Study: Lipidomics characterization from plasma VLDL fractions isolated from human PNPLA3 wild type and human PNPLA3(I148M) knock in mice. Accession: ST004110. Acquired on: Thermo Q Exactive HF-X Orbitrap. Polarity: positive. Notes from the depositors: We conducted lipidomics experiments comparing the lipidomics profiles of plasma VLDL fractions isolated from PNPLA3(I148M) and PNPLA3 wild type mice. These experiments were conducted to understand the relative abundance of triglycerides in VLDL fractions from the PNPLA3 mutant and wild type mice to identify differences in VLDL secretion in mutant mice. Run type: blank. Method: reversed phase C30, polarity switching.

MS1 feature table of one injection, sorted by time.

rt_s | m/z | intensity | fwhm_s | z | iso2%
792 | 291.253 | 1.5e5 | 11 | - | -
792 | 307.249 | 1.4e5 | 17 | - | -
792 | 519.489 | 1.3e5 | 16 | - | -
792 | 430.364 | 1.3e5 | 12 | - | -
792 | 246.121 | 1.2e5 | 9 | - | -
793 | 295.188 | 2.5e5 | 106 | - | -
793 | 719.650 | 1.8e5 | 86 | - | -
793 | 226.130 | 1.7e5 | 21 | - | -
793 | 814.715 | 1.2e5 | 7 | - | -
794 | 562.541 | 1.6e5 | 19 | - | -
794 | 496.385 | 1.4e5 | 17 | - | -
794 | 323.219 | 1.4e5 | 7 | - | -
794 | 414.270 | 1.3e5 | 6 | - | -
794 | 537.526 | 1.2e5 | 28 | - | -
794 | 461.446 | 1.2e5 | 10 | - | -
795 | 549.517 | 1.7e5 | 29 | - | -
795 | 540.517 | 1.6e5 | 46 | - | -
795 | 248.124 | 1.5e5 | 33 | - | -
795 | 255.075 | 1.4e5 | 42 | - | -
795 | 733.550 | 1.4e5 | 12 | - | -
795 | 230.175 | 1.3e5 | 9 | - | -
795 | 339.214 | 1.2e5 | 10 | - | -
796 | 276.107 | 2.6e5 | 130 | - | -
796 | 267.157 | 1.6e5 | 22 | - | -
796 | 327.178 | 1.6e5 | 49 | - | -
796 | 260.135 | 1.3e5 | 32 | - | -
797 | 761.672 | 2.2e5 | 55 | - | -
797 | 759.674 | 1.6e5 | 19 | - | -
797 | 710.616 | 1.5e5 | 17 | - | -
797 | 266.196 | 1.4e5 | 16 | - | -
797 | 551.541 | 1.3e5 | 7 | - | -
797 | 673.529 | 1.3e5 | 11 | - | -
797 | 229.105 | 1.2e5 | 7 | - | -
798 | 713.656 | 3.6e5 | 19 | 1 | -
798 | 393.338 | 2.8e5 | 29 | - | -
798 | 280.096 | 2.0e5 | 13 | - | -
798 | 736.641 | 1.9e5 | 11 | - | -
798 | 240.153 | 1.8e5 | 106 | - | -
798 | 606.602 | 1.7e5 | 12 | - | -
798 | 226.012 | 1.2e5 | 9 | - | -
